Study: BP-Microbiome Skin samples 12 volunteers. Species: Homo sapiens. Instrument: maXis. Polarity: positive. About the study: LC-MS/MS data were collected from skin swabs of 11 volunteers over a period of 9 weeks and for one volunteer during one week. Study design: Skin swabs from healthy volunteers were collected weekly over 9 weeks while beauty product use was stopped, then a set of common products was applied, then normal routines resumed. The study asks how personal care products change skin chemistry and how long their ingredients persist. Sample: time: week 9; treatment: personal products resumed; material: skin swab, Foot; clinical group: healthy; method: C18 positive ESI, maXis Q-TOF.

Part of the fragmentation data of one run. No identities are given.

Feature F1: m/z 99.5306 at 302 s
mz,intensity
88.0396,100

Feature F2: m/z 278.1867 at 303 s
mz,intensity
164.9310,88
184.0918,9
191.0834,77
207.1193,88
219.0799,100
220.1788,69
233.1365,53
236.1328,91
254.9123,64

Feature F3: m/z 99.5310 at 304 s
mz,intensity
88.0060,61
88.0182,49
91.0379,11
97.0315,100

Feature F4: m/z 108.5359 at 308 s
mz,intensity
89.9430,40
96.0110,47
98.5098,100

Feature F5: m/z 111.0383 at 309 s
mz,intensity
79.0149,9
87.0037,100
88.0213,47
96.0052,44
97.0285,52
98.0239,63
99.0124,47
100.0278,46
108.0127,34

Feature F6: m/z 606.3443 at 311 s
mz,intensity
83.0482,58
125.1004,64
153.0469,41
171.0970,49
177.1617,42
187.0381,57
201.1154,40
213.1163,61
217.1481,55
227.1254,46
228.1282,100
231.1557,50
232.1360,58
233.0698,59
245.1409,45
267.1483,47
338.2813,54
353.2289,41
382.2449,47
383.1971,44
384.2140,46
394.3211,40
397.2217,60
401.2187,44
402.2426,41
404.2157,65
415.2341,40
472.2983,39
491.2517,44
535.2849,45
553.3015,84
553.3474,40
554.3065,39
571.3094,79
572.3152,40
590.3701,52

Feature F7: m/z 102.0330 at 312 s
mz,intensity
79.0154,100
84.0767,31
88.0230,80
89.0216,67
94.8904,6
97.0286,83
100.0656,37

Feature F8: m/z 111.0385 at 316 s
mz,intensity
79.0159,62
82.0188,40
87.0148,54
88.0191,20
91.0247,12
97.0325,79
99.0085,100

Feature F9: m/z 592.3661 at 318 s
mz,intensity
119.0817,44
147.0808,49
153.0886,48
181.0778,36
181.1260,52
189.1089,44
190.1200,40
205.1177,51
227.1215,71
228.1293,40
245.1534,54
246.1339,38
273.0616,45
282.1298,40
293.1814,40
372.2485,41
387.2364,88
389.2647,40
399.2986,52
400.1332,49
415.2320,48
416.2487,36
416.8869,44
484.4371,45
529.3024,38
537.2718,37
537.3593,87
539.3165,60
539.3473,64
540.3201,60
554.3436,52
557.0334,46
557.3309,100
575.3654,84
576.3452,40
590.3794,39

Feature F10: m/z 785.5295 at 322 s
mz,intensity
226.0851,5
268.2637,100
269.2661,29
270.2721,6
335.2937,4
371.3256,57
372.3298,19
373.3319,4
393.3058,11
575.4561,3

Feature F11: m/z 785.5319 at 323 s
mz,intensity
126.0534,12
155.1022,14
181.0591,11
221.1473,11
248.1747,11
253.0936,10
268.2639,100
269.2685,35
270.2667,14
275.1647,12
290.2580,15
292.2019,11
296.1433,17
357.1325,10
371.3257,53
372.3251,37
375.7585,12
391.2754,14
393.2007,12
393.3080,38
394.3034,18
395.3242,11
397.8024,13
409.2765,13
422.6746,17
437.1889,18
437.2806,11
472.7431,15
503.3224,13
545.2358,12
557.9863,11
561.4478,10
672.4269,11
678.7203,13
745.0391,10
782.4236,13

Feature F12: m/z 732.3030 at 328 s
mz,intensity
143.0703,36
147.1001,60
177.0565,100
178.0491,40
199.1692,37
213.1070,50
253.1127,43
260.9109,34
264.9499,41
274.2455,48
293.2155,38
309.1984,40
313.1294,37
315.6743,57
321.2367,32
353.0943,43
374.1996,38
381.1729,45
383.2482,34
391.2362,49
433.2973,42
457.2092,35
487.8824,41
494.1949,44
538.3554,41
541.3577,37
546.3924,49
579.9303,46
607.3035,41
616.3115,34
617.2495,41
655.3556,33
673.1232,37
697.2408,36
729.4122,33
730.4286,36

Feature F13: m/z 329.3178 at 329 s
mz,intensity
95.0472,10
101.0943,21
130.0416,29
139.1151,41
142.0969,48
149.0546,38
177.0874,38
215.1780,29
219.2092,25
226.2223,6
233.1849,36
249.1840,31
262.9215,42
266.2034,31
266.9044,29
268.2650,100
269.2641,62
270.2640,43
277.2228,29
279.2189,22
282.1631,34
282.2700,27
289.0568,22
293.2017,23
295.2188,40
310.2827,25

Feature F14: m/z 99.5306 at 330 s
mz,intensity
90.2732,45
98.0239,39
99.5294,100

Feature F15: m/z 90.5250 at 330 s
mz,intensity
88.0233,100
88.5271,41

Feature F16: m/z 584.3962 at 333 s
mz,intensity
99.0421,9
119.9011,9
153.9482,13
161.0934,11
173.1311,11
190.9597,8
191.1301,9
225.1115,7
227.1233,10
245.1276,10
245.1805,10
261.8075,13
262.1550,10
263.3021,8
284.1891,100
285.1933,37
286.1924,13
291.1868,9
301.2164,10
315.1658,11
341.2529,10
350.2163,7
359.0812,10
359.1414,8
364.2491,14
381.2077,9
390.2655,8
465.2095,7
470.1620,8
511.3733,11
527.3240,8
533.3302,10
563.3524,9
568.3176,8
569.3132,17
582.3311,8

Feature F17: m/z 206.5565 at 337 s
mz,intensity
87.0463,46
105.0346,66
105.0601,18
179.0000,45
195.0506,100
195.1053,12
195.1581,22
196.1257,61

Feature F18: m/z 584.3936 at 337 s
mz,intensity
99.0757,13
169.1238,12
190.9514,12
193.1167,16
198.1325,12
206.1219,13
207.1020,13
208.0414,16
208.1045,15
209.1497,15
229.1410,11
231.1797,12
232.7511,20
237.1358,11
243.1769,19
257.1898,17
261.1838,14
269.2089,11
284.1866,100
284.2349,14
285.1920,11
286.1996,19
289.1854,16
301.2206,12
318.1762,16
322.2761,19
339.3130,11
397.2713,11
413.2177,17
428.2347,16
500.2721,14
521.2972,11
527.3513,11
533.3439,17
569.4175,15
582.3214,12

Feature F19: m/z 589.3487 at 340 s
mz,intensity
83.0481,29
85.0639,40
120.9583,50
121.1013,43
136.9175,30
137.0618,30
147.0952,37
154.9339,38
189.0552,40
190.9432,30
208.9628,32
235.0861,33
264.2480,33
269.9269,33
283.1792,35
287.1000,33
289.1444,100
290.1532,34
292.9431,34
306.1716,41
311.2150,28
322.2666,75
323.2850,30
343.1338,40
357.2038,29
359.1403,29
384.2294,30
387.1809,28
387.2278,28
397.2554,30
435.3146,28
475.3486,33
533.3439,31
554.3530,31
555.3409,38
570.7702,37

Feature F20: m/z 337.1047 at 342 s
mz,intensity
157.0850,9
199.1495,11
271.1335,8
277.0972,10
282.2467,7
284.9852,7
289.8112,9
299.0789,6
315.1411,9
318.0380,8
319.1699,4
321.1084,7
321.2936,10
322.2671,8
329.1374,6
335.1478,11
335.1805,7
337.1096,100

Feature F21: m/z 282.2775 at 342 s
mz,intensity
105.0316,31
133.0719,50
163.0015,21
181.0939,50
198.2192,32
210.9706,15
211.1988,8
219.1466,46
223.0048,6
239.1482,26
247.2173,11
252.2594,38
262.9409,28
266.2943,19
267.2002,34
282.2758,100

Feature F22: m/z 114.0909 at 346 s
mz,intensity
107.8001,4
114.0918,100

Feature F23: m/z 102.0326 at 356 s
mz,intensity
79.0175,41
88.0225,100
88.0546,11
97.0304,86
99.1095,26

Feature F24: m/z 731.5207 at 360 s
mz,intensity
126.0466,9
135.1185,11
143.1084,9
155.0999,9
160.1211,9
193.0810,9
207.1363,9
213.1332,10
229.1653,8
269.1863,8
270.1722,10
287.1904,10
291.1972,8
296.2957,17
315.2190,8
320.8665,9
337.2293,9
363.3298,17
387.2048,10
387.2400,9
391.2483,9
399.3625,8
403.2093,11
404.3717,12
415.2249,8
419.3018,9
421.3391,100
422.3457,23
423.3525,23
459.2265,10
469.0897,9
485.2999,12
494.2305,9
602.3659,11
679.4120,8
695.4629,10

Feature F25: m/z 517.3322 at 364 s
mz,intensity
99.0818,21
108.0872,26
109.0629,28
125.0935,26
130.9525,36
153.0913,25
154.0866,27
161.1366,19
165.1202,36
173.1183,20
205.8369,20
209.0826,22
210.1228,24
220.1201,22
246.9114,20
249.1499,26
249.1907,24
296.8387,21
305.2058,27
313.2702,25
317.1492,23
351.1140,22
391.1777,25
399.3508,18
459.2437,20
459.2773,18
476.3771,23
479.3147,27
492.2794,32
500.1661,25
509.8271,29
514.3677,20
515.2202,21
515.3420,20
515.4114,27
517.3354,100

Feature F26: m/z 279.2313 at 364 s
mz,intensity
95.0863,37
119.0865,27
123.1248,34
131.0914,40
133.0998,31
165.1638,37
173.1263,37
179.1254,43
190.0711,39
205.0592,18
219.1186,35
233.1218,30
233.1431,15
257.9241,15
261.1041,27
263.1995,23
279.2347,100

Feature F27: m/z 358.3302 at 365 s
mz,intensity
105.0665,13
129.0193,30
153.1160,23
163.0758,77
169.0957,5
179.0988,36
222.8717,19
253.0657,21
253.0879,9
261.1909,23
261.7341,8
264.2357,19
265.2482,13
269.2467,80
270.2519,22
283.1665,15
284.8349,3
295.2143,20
296.2911,44
297.2980,23
335.8513,25
338.3076,19
341.2537,32
351.2185,19
356.1628,27
356.3148,20
358.3323,100

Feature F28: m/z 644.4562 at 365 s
mz,intensity
133.0791,31
163.1110,27
168.1046,27
177.1038,33
189.1049,26
195.1224,24
227.2022,100
227.2467,34
229.2047,32
245.1343,25
272.1793,30
276.1224,26
277.2202,27
282.8722,25
283.1665,25
291.9919,26
308.0675,33
345.2830,30
348.0034,25
355.1487,24
358.1483,35
361.2966,32
395.3133,24
399.2518,28
401.1806,25
427.3024,29
435.3406,24
486.3302,24
508.7883,28
557.8279,28
571.3749,24
579.4193,34
609.3818,29
627.4263,41
641.4266,24
644.4618,58

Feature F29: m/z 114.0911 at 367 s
mz,intensity
102.5085,20
114.0904,100

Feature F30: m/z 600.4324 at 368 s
mz,intensity
95.0880,17
101.0604,12
133.0821,13
134.0852,11
135.1138,14
161.0304,19
173.1286,15
183.1005,12
189.1182,12
227.1234,14
227.2003,100
228.2031,24
231.1375,19
249.1434,10
260.1697,12
261.1055,10
266.1776,15
273.1931,15
311.2151,14
340.1962,14
343.1469,12
362.2828,10
365.1391,11
369.2554,13
405.1554,11
421.3271,15
440.1978,11
510.3579,11
578.2751,14
583.4031,41
583.4838,15
584.3969,11
590.3168,15
597.1224,11
597.3690,12
600.4355,17

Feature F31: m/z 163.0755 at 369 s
mz,intensity
75.0201,12
83.9237,4
83.9365,5
84.9576,9
99.0046,7
105.0316,68
106.0385,16
163.0770,100

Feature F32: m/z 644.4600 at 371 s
mz,intensity
97.0973,12
111.0420,14
127.0735,10
133.0809,14
157.9803,15
159.0791,14
177.1084,13
177.1328,10
207.1374,10
225.1209,11
227.1994,100
228.2103,18
241.1480,13
243.1616,10
255.1714,12
265.1477,10
273.1706,11
293.2296,11
310.0770,10
341.2059,12
349.2542,10
365.1344,13
369.1949,11
372.2570,12
411.3175,10
435.3239,11
496.3148,10
579.0795,12
605.4101,15
606.4279,10
609.3981,13
623.4271,15
627.4302,32
634.9632,12
642.4593,19
644.4546,15

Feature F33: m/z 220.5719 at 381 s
mz,intensity
84.9540,61
101.1084,41
105.0316,47
106.0385,49
110.1513,40
129.1411,38
142.1635,33
160.9903,37
163.0726,12
179.0006,33
197.0177,33
209.0643,100
215.0200,38
216.0335,33

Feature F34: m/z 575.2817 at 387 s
mz,intensity
89.0554,3
99.1174,4
123.0783,4
124.9911,5
161.1213,4
169.0128,4
189.0526,3
195.0610,4
209.1441,4
221.1356,5
238.0705,3
239.0838,5
261.1711,5
265.1570,4
288.1588,4
292.1919,4
297.2495,5
299.0997,4
301.2696,3
328.2185,4
362.1807,4
413.2144,3
451.2953,4
455.3343,13
456.3372,6
495.3854,14
496.3850,6
497.3909,5
498.3845,4
513.4255,4
518.2791,4
519.6966,4
525.2447,4
537.3582,4
537.4656,3
575.2823,100

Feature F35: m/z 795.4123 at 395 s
mz,intensity
117.0923,11
123.0848,19
149.0935,12
155.0948,15
211.0601,12
232.1086,11
236.1205,12
252.1583,12
255.1312,13
279.1592,13
319.0100,14
324.3222,20
325.0423,14
328.8994,12
346.3070,20
393.2282,11
404.2874,14
405.2353,13
413.1207,11
423.2265,12
427.3753,11
449.3767,28
471.3523,14
502.3194,15
507.2726,14
537.4008,11
606.4706,11
619.8547,12
675.4714,13
693.4611,14
694.4727,19
701.9728,13
715.5321,23
757.4947,12
761.4666,16
795.4130,100

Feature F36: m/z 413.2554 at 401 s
mz,intensity
89.0619,34
107.0706,34
110.1032,37
121.0729,42
124.9911,25
133.0834,23
133.0994,27
144.0683,24
148.1024,32
151.0964,81
152.1039,27
153.0935,26
163.1106,25
169.1238,31
180.8906,23
233.1516,33
267.1319,38
271.1498,35
283.2611,100
284.2708,43
289.2057,31
306.2794,40
315.2222,33
325.9677,26
333.3012,96
334.1840,29
334.2972,28
356.3214,23
376.2519,23
382.0659,25
395.3163,29
397.2861,25
398.3061,22
398.3973,32
411.2239,44
411.3017,23

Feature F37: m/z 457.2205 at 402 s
mz,intensity
85.0987,25
89.0609,23
97.0990,27
135.0837,21
137.1339,23
141.0728,21
191.0311,19
195.1269,22
196.1257,26
209.1152,23
215.1781,23
243.1366,24
283.2595,21
309.1843,19
316.1816,27
323.1920,22
327.3581,32
343.2867,24
349.1754,23
358.2829,18
363.3277,23
377.2590,17
380.9903,19
387.1144,20
397.0969,20
398.1712,21
433.1983,20
434.1997,21
439.3394,17
441.3124,100
449.2105,37
451.1924,18
453.2009,22
455.2218,23
455.3180,17
457.2193,91

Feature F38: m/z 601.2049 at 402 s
mz,intensity
99.0778,12
105.0683,11
113.1255,15
140.0712,14
150.0613,10
163.0676,12
170.2063,13
211.1614,12
215.0675,10
221.1272,12
227.1175,14
228.1372,15
233.0791,18
253.2014,11
259.1703,12
263.9381,14
277.0908,17
283.2665,11
307.1779,10
339.1375,10
352.9861,13
381.0859,12
385.1655,11
397.2320,13
401.1322,10
433.1568,12
477.2884,10
479.1543,10
483.3311,12
537.4289,12
544.3407,10
551.1893,10
566.3766,10
567.3516,10
598.3669,11
601.2009,100

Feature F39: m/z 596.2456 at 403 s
mz,intensity
105.0305,28
149.0620,38
149.1033,31
153.0936,29
155.1742,28
163.0758,100
194.0794,29
219.1418,22
221.1209,17
228.1162,18
272.1985,17
288.1960,22
337.2220,20
341.1013,39
341.1540,22
342.1100,30
369.1331,18
385.1889,24
399.1489,22
408.3108,18
435.2321,21
437.3248,22
448.2424,20
451.2567,22
459.0858,17
460.1555,17
547.1271,21
560.2948,19
573.1288,25
579.2338,27
581.2621,19
583.4593,18
593.4046,22
594.3521,17
594.4006,29
596.2486,17

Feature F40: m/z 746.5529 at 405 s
mz,intensity
109.1002,50
117.0881,72
133.0835,76
139.0754,41
169.1188,48
177.1141,54
179.1092,46
201.1380,66
207.1132,55
227.1205,52
254.1100,54
255.2204,43
277.2033,41
314.1928,48
333.2111,40
348.3033,64
354.2871,44
373.2583,58
383.0733,66
395.1784,45
407.1788,40
420.2101,47
423.2310,58
453.2606,46
465.2527,63
497.3112,44
506.3154,43
523.3968,42
557.3531,43
608.3526,49
627.3392,56
666.4457,54
705.0158,41
743.3453,47
743.4270,46
746.5583,100
